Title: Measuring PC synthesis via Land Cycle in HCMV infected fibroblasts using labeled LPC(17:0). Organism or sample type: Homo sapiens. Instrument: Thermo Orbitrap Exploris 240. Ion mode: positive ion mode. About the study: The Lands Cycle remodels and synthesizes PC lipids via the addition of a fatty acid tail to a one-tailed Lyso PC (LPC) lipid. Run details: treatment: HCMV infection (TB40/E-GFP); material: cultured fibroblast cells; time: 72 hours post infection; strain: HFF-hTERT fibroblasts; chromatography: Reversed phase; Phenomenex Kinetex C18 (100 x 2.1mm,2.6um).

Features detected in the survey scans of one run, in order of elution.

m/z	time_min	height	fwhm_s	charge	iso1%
721.645	6.36	2.9e5	9	1	46
749.532	6.36	2.2e5	5	1	36
766.559	6.36	2.2e5	4	1	43
800.580	6.36	1.9e5	29	1	65
572.488	6.36	1.8e5	16	1	46
313.274	6.36	1.4e5	5	-	-
680.522	6.36	1.2e5	7	1	44
395.350	6.36	1.1e5	3	-	-
544.457	6.36	9.4e4	16	-	-
588.510	6.36	6.2e4	20	-	-
731.522	6.36	4.9e4	4	-	-
765.512	6.37	1.2e5	6	1	38
534.452	6.37	9.6e4	8	-	-
845.514	6.37	7.8e4	6	-	-
471.405	6.37	6.1e4	26	-	-
705.553	6.37	5.4e4	6	-	-
697.525	6.39	6.8e5	7	1	42
926.574	6.39	4.7e5	5	1	69
931.530	6.39	3.0e5	4	1	60
649.519	6.39	2.0e5	3	1	55
953.511	6.39	1.2e5	4	1	56
816.574	6.39	9.3e4	8	1	82
563.503	6.39	9.1e4	7	-	-
488.394	6.39	6.2e4	4	-	-
788.616	6.39	5.9e4	21	1	75
822.563	6.39	5.1e4	43	-	-
686.182	6.40	2.0e5	5	1	50
433.331	6.40	1.1e5	15	1	39
769.498	6.40	6.3e4	4	-	-
385.346	6.40	6.0e4	3	-	-
1065.487	6.40	5.8e4	3	-	-
425.339	6.40	5.2e4	3	-	-
592.470	6.40	5.1e4	11	-	-
997.499	6.42	1.6e5	5	1	48
986.668	6.42	1.1e5	4	1	73
923.499	6.42	8.4e4	6	-	-
945.486	6.42	7.4e4	4	-	-
991.482	6.42	6.5e4	4	1	88
362.339	6.42	6.1e4	4	-	-
1014.489	6.42	5.8e4	5	-	-
720.553	6.42	5.3e4	21	-	-
636.496	6.42	5.2e4	10	-	-
455.313	6.43	6.3e4	17	-	-
566.454	6.43	5.4e4	11	-	-
442.295	6.43	5.4e4	8	-	-
339.289	6.44	6.8e5	6	1	26
775.548	6.44	4.3e5	5	1	47
819.511	6.44	3.9e5	5	1	43
887.498	6.44	1.1e5	5	-	-
756.478	6.44	6.9e4	18	-	-
608.465	6.46	2.9e5	12	1	40
757.537	6.46	1.8e5	5	1	34
845.529	6.46	1.6e5	5	1	45
871.529	6.46	1.1e5	6	1	62
720.538	6.46	1.1e5	3	-	-
876.667	6.46	6.3e4	3	-	-
690.506	6.47	4.1e5	14	1	54
551.503	6.47	2.2e5	4	1	40
840.574	6.47	1.8e5	5	1	52
833.514	6.47	1.8e5	4	1	40
589.519	6.47	1.3e5	5	1	39
866.574	6.47	1.3e5	6	1	43
911.563	6.47	1.2e5	3	-	-
497.382	6.47	8.2e4	47	-	-
849.548	6.47	7.5e4	5	-	-
867.511	6.47	6.7e4	5	-	-
750.564	6.48	4.3e5	21	1	49
1026.692	6.48	4.2e5	4	1	68
928.590	6.48	2.7e5	7	1	56
1048.674	6.48	2.7e5	5	1	64
738.564	6.48	2.4e5	7	1	48
734.496	6.48	1.6e5	13	-	-
791.527	6.48	1.5e5	8	1	42
635.484	6.48	1.4e5	11	-	-
706.538	6.48	1.2e5	7	1	51
568.457	6.48	1.2e5	4	-	-
828.559	6.48	9.0e4	5	-	-
724.488	6.48	7.8e4	9	1	37
781.499	6.48	5.3e4	4	-	-
700.488	6.50	6.0e5	11	1	53
662.475	6.50	1.9e5	7	1	34
768.475	6.50	1.1e5	11	1	46
955.527	6.50	1.0e5	7	-	-
651.534	6.50	9.1e4	6	-	-
806.553	6.50	6.3e4	15	1	81
662.499	6.50	5.8e4	6	-	-
895.529	6.51	2.0e5	5	1	54
684.457	6.51	9.0e4	6	-	-
873.548	6.51	8.6e4	5	1	57
830.493	6.51	7.6e4	12	-	-
917.511	6.51	7.4e4	5	-	-
785.512	6.51	6.9e4	8	-	-
776.521	6.51	6.2e4	7	-	-
634.480	6.52	4.0e5	11	-	-
890.574	6.52	2.2e5	6	1	43
463.378	6.52	2.1e5	6	1	31
613.519	6.52	1.4e5	4	-	-
240.269	6.52	1.4e5	4	-	-
761.588	6.52	1.0e5	31	-	-
445.368	6.52	1.0e5	4	-	-
251.164	6.52	9.1e4	43	-	-
721.586	6.52	8.1e4	3	-	-
424.217	6.52	7.7e4	56	-	-
698.511	6.52	5.3e4	12	-	-
677.559	6.54	5.6e5	7	1	51
708.553	6.54	1.9e5	8	1	32
1038.692	6.54	1.9e5	3	1	55
699.541	6.54	9.7e4	7	-	-
640.587	6.54	8.5e4	8	-	-
1060.674	6.54	8.2e4	3	-	-
708.536	6.54	6.8e4	11	-	-
467.221	6.54	6.6e4	21	-	-
1255.789	6.55	2.1e5	4	1	87
1277.770	6.55	1.6e5	4	1	74
536.504	6.55	1.2e5	6	-	-
736.585	6.55	7.9e4	9	-	-
454.374	6.55	6.6e4	32	-	-
966.488	6.55	5.5e4	4	-	-
554.514	6.55	5.4e4	3	-	-
881.511	6.57	6.5e5	6	1	48
878.574	6.57	6.5e5	5	1	47
883.530	6.57	6.2e5	5	1	48
601.519	6.57	5.7e5	5	1	39
905.511	6.57	2.5e5	4	1	34
818.590	6.57	2.2e5	7	1	42
823.545	6.57	2.2e5	6	1	49
861.549	6.57	2.2e5	5	1	69
949.498	6.57	1.7e5	4	1	55
730.527	6.57	1.4e5	6	-	-
938.668	6.57	1.3e5	4	1	65
738.623	6.57	1.1e5	6	-	-
801.563	6.57	8.8e4	6	-	-
453.225	6.57	8.3e4	48	-	-
973.499	6.57	6.9e4	10	-	-
365.305	6.57	6.7e4	4	-	-
761.515	6.57	6.1e4	9	-	-
788.579	6.57	5.2e4	20	-	-
381.167	6.58	2.0e5	93	-	-
548.504	6.58	1.9e5	4	1	46
469.365	6.58	1.6e5	4	-	-
225.196	6.58	5.2e4	32	-	-
711.540	6.59	5.7e5	7	1	41
741.551	6.59	2.3e5	7	1	43
736.490	6.59	1.6e5	5	1	59
916.589	6.59	1.1e5	5	1	40
528.404	6.59	1.0e5	13	-	-
363.157	6.59	9.9e4	77	-	-
785.465	6.59	8.2e4	13	-	-
718.528	6.59	7.4e4	12	-	-
921.545	6.59	5.8e4	5	-	-
835.530	6.59	5.8e4	5	-	-
758.472	6.59	5.3e4	7	-	-
828.611	6.59	5.0e4	18	-	-
802.595	6.61	2.1e5	17	-	-
1209.782	6.61	1.8e5	3	1	71
764.578	6.61	1.2e5	13	-	-
427.173	6.61	1.1e5	10	-	-
760.511	6.61	1.1e5	19	-	-
732.553	6.61	1.0e5	7	-	-
779.527	6.61	8.7e4	4	-	-
521.366	6.61	6.0e4	7	-	-
738.548	6.62	3.4e5	3	1	45
794.491	6.62	2.4e5	7	1	45
688.491	6.62	2.2e5	8	1	45
512.504	6.62	2.1e5	9	1	41
716.566	6.62	1.8e5	3	-	-
447.347	6.62	1.5e5	21	-	-
562.519	6.62	9.0e4	4	-	-
893.550	6.62	6.9e4	4	-	-
732.454	6.62	6.4e4	7	-	-
764.521	6.62	6.2e4	7	-	-
382.171	6.62	5.3e4	7	-	-
469.329	6.62	5.0e4	7	-	-
871.568	6.63	1.3e5	4	-	-
871.697	6.63	9.9e4	3	-	-
469.220	6.63	7.8e4	30	-	-
712.491	6.65	1.9e5	5	-	-
710.472	6.65	9.4e4	6	-	-
902.521	6.65	6.4e4	4	-	-
638.655	6.66	2.9e5	6	1	55
790.247	6.66	2.9e5	4	1	42
1235.799	6.66	2.2e5	7	1	92
964.684	6.66	2.0e5	7	1	54
975.515	6.66	1.8e5	6	1	47
698.254	6.66	1.7e5	69	-	-
624.640	6.66	1.5e5	6	-	-
886.621	6.66	1.3e5	3	-	-
650.512	6.66	7.5e4	7	-	-
969.497	6.66	7.3e4	6	-	-
354.373	6.66	6.8e4	4	-	-
741.525	6.66	6.3e4	10	-	-
852.553	6.66	6.3e4	4	-	-
771.514	6.68	5.9e5	4	1	55
373.044	6.68	5.5e5	3	-	-
357.013	6.68	2.8e5	4	-	-
401.075	6.68	2.6e5	4	-	-
324.986	6.68	2.2e5	5	-	-
1257.780	6.68	1.6e5	5	-	-
342.997	6.68	1.5e5	4	-	-
897.545	6.68	1.3e5	4	-	-
612.181	6.68	1.3e5	17	-	-
782.493	6.68	1.3e5	11	-	-
277.180	6.68	8.4e4	11	-	-
420.219	6.68	6.7e4	18	-	-
766.558	6.69	4.8e5	5	1	48
955.527	6.69	2.3e5	4	1	48
793.496	6.69	1.8e5	4	-	-
811.481	6.69	1.1e5	10	-	-
225.043	6.69	1.0e5	4	-	-
625.236	6.69	8.0e4	21	-	-
992.504	6.69	5.6e4	3	-	-
750.563	6.70	4.0e5	16	-	-
651.534	6.70	3.8e5	4	1	62
466.259	6.70	1.7e5	39	-	-
767.541	6.70	1.6e5	11	-	-
638.499	6.70	1.1e5	7	-	-
698.629	6.70	1.0e5	5	-	-
720.553	6.70	9.1e4	7	-	-
1487.878	6.70	9.0e4	3	-	-
402.208	6.70	7.8e4	23	-	-
712.527	6.70	7.2e4	10	-	-
721.585	6.72	5.7e5	7	-	-
988.683	6.72	4.4e5	5	1	62
632.528	6.72	3.4e5	4	-	-
999.514	6.72	3.1e5	4	1	63
762.506	6.72	3.0e5	6	-	-
721.460	6.72	2.6e5	4	-	-
661.527	6.72	2.1e5	4	-	-
993.497	6.72	1.9e5	3	1	60
1464.893	6.72	1.7e5	3	-	-
1796.102	6.72	1.6e5	3	-	-
553.389	6.72	1.5e5	4	-	-
562.410	6.72	1.3e5	7	-	-
826.594	6.72	1.2e5	10	-	-
947.501	6.72	1.2e5	4	-	-
1016.505	6.72	1.1e5	4	-	-
210.121	6.72	1.1e5	16	-	-
975.534	6.72	1.0e5	7	-	-
824.579	6.72	9.8e4	9	1	62
775.567	6.72	9.1e4	5	-	-
715.574	6.73	4.1e5	7	1	47
799.545	6.73	2.5e5	4	-	-
925.517	6.73	2.4e5	5	1	79
776.519	6.73	1.3e5	6	-	-
464.264	6.73	1.1e5	17	-	-
1052.708	6.74	6.2e5	5	1	66
612.519	6.74	2.9e5	11	-	-
341.268	6.74	2.8e5	11	-	-
794.589	6.74	2.3e5	4	-	-
722.568	6.74	1.7e5	5	-	-
437.273	6.74	1.3e5	30	-	-
341.305	6.74	1.3e5	4	-	-
1237.804	6.74	1.1e5	6	-	-
1074.690	6.76	3.8e5	6	-	-
691.575	6.76	2.9e5	8	-	-
828.541	6.76	2.2e5	5	2	90
557.452	6.76	1.9e5	8	-	-
591.534	6.76	1.8e5	8	-	-
520.509	6.77	6.0e5	4	-	-
892.589	6.77	5.1e5	5	1	40
801.691	6.77	3.1e5	4	-	-
714.505	6.77	3.0e5	20	-	-
897.545	6.77	2.7e5	5	-	-
875.563	6.77	2.6e5	3	-	-
763.509	6.77	2.0e5	6	-	-
736.585	6.77	1.9e5	7	-	-
471.214	6.77	1.3e5	9	-	-
829.678	6.77	1.2e5	4	-	-
809.572	6.77	1.2e5	10	-	-
787.526	6.78	6.7e5	10	-	-
551.371	6.78	6.2e5	10	1	29
1261.814	6.78	5.4e5	6	1	97
1283.795	6.78	2.9e5	5	1	103
662.512	6.78	2.8e5	9	1	55
811.534	6.78	2.4e5	2	-	-
918.605	6.78	2.2e5	5	-	-
802.490	6.78	1.8e5	11	-	-
786.527	6.78	1.7e5	18	-	-
613.523	6.78	1.4e5	10	-	-
489.415	6.78	1.3e5	15	-	-
1077.342	6.80	3.5e5	5	-	-
861.530	6.80	3.4e5	11	1	67
743.586	6.80	2.9e5	7	-	-
845.505	6.80	1.9e5	9	-	-
808.583	6.80	1.6e5	6	-	-
803.598	6.80	1.5e5	28	-	-
790.535	6.80	1.4e5	22	-	-
586.452	6.80	1.2e5	14	-	-
935.560	6.81	6.5e5	5	1	68
810.531	6.81	6.0e5	7	1	39
653.549	6.81	6.0e5	4	1	32
686.199	6.81	3.9e5	15	1	30
504.404	6.81	2.5e5	5	-	-
513.415	6.81	2.5e5	9	-	-
723.048	6.81	2.5e5	7	-	-
824.527	6.81	2.4e5	7	-	-
483.271	6.81	2.3e5	34	-	-
771.617	6.81	1.9e5	8	-	-
809.514	6.81	1.6e5	8	-	-
666.483	6.81	1.6e5	5	-	-
923.500	6.81	1.6e5	7	-	-
851.501	6.81	1.5e5	13	-	-
783.515	6.82	6.0e5	7	-	-
788.529	6.82	3.3e5	6	-	-
855.513	6.82	3.2e5	8	1	63
759.550	6.82	1.8e5	8	-	-
419.262	6.82	1.4e5	19	-	-
419.243	6.82	1.1e5	17	-	-
798.562	6.84	1.9e5	9	-	-
771.549	6.84	1.8e5	10	1	66
757.043	6.84	1.8e5	7	-	-
791.036	6.84	1.8e5	6	-	-
885.571	6.84	1.4e5	5	-	-
760.487	6.85	5.5e5	5	1	45
664.527	6.85	3.3e5	11	1	42
550.353	6.85	1.4e5	16	-	-
766.022	6.85	1.2e5	6	-	-
834.238	6.85	8.8e4	5	-	-
810.534	6.87	3.0e5	6	1	79
764.533	6.87	2.8e5	8	-	-
810.600	6.87	2.7e5	9	1	55
414.269	6.87	1.8e5	9	-	-
821.509	6.87	1.7e5	22	-	-
479.319	6.87	1.5e5	16	-	-
651.567	6.88	3.6e5	5	-	-
532.470	6.88	2.9e5	3	-	-
1249.813	6.88	2.7e5	3	1	121
510.488	6.88	2.6e5	3	-	-
832.506	6.88	2.5e5	10	-	-
1271.797	6.88	1.8e5	7	-	-
834.584	6.88	1.8e5	3	-	-
998.287	6.89	6.2e5	4	1	95
753.523	6.89	4.8e5	25	-	-
614.518	6.89	1.4e5	3	-	-
838.548	6.91	2.6e5	6	-	-
400.181	6.91	1.7e5	65	-	-
894.605	6.91	1.6e5	8	-	-
419.315	6.91	1.5e5	12	-	-
542.426	6.91	1.2e5	9	-	-
642.530	6.91	1.1e5	4	-	-
810.524	6.92	5.8e5	11	-	-
643.569	6.92	5.2e5	13	-	-
766.594	6.92	3.7e5	8	1	45
806.490	6.92	3.2e5	15	-	-
854.568	6.92	2.5e5	15	1	87
1159.928	6.92	2.5e5	3	1	73
812.587	6.92	2.0e5	5	-	-
899.560	6.92	1.7e5	4	-	-
828.474	6.92	8.6e4	5	-	-
668.582	6.93	5.0e5	7	1	41
636.496	6.93	4.2e5	14	1	48
613.514	6.93	4.2e5	6	-	-
734.569	6.93	4.0e5	4	1	64
880.505	6.93	3.5e5	7	-	-
569.477	6.93	3.5e5	4	-	-
715.509	6.93	1.6e5	11	-	-
442.228	6.93	1.4e5	25	-	-
790.490	6.93	1.2e5	6	-	-
368.389	6.95	5.2e5	3	-	-
453.394	6.95	3.3e5	7	-	-
820.506	6.95	3.0e5	15	-	-
530.420	6.95	2.5e5	10	-	-
793.556	6.95	2.3e5	20	-	-
702.587	6.95	2.2e5	3	-	-
796.506	6.96	4.4e5	9	1	47
734.470	6.96	4.1e5	3	-	-
385.346	6.96	3.2e5	4	-	-
1440.893	6.96	2.6e5	5	1	71
549.487	6.96	2.2e5	9	-	-
890.654	6.96	1.8e5	3	-	-
840.609	6.96	1.4e5	10	-	-
786.478	6.96	1.3e5	6	-	-
811.528	6.97	2.7e5	22	-	-
795.558	6.97	1.9e5	5	-	-
966.619	6.97	1.1e5	3	-	-
617.550	6.97	8.9e4	7	-	-
751.571	6.99	4.1e5	9	1	43
1462.875	6.99	2.4e5	4	1	97
1458.922	6.99	1.9e5	3	-	-
804.610	6.99	1.1e5	8	-	-
909.543	7.00	5.7e5	4	1	25
693.613	7.00	3.2e5	11	1	64
927.532	7.00	2.4e5	4	-	-
829.553	7.00	2.0e5	4	-	-
698.629	7.00	1.7e5	8	-	-
630.478	7.00	1.2e5	8	-	-
1194.817	7.02	5.9e5	5	1	74
990.699	7.02	4.5e5	3	-	-
558.485	7.02	4.3e5	3	-	-
662.500	7.02	3.2e5	9	1	43
568.363	7.02	1.6e5	22	-	-
355.070	7.02	9.3e4	5	-	-
739.571	7.03	3.4e5	10	-	-
691.546	7.03	2.1e5	12	-	-
830.568	7.04	6.3e5	14	1	60
1309.835	7.04	5.1e5	6	-	-
395.226	7.04	3.6e5	7	-	-
746.511	7.04	3.0e5	5	-	-
688.527	7.04	2.7e5	19	-	-
502.352	7.04	2.7e5	33	-	-
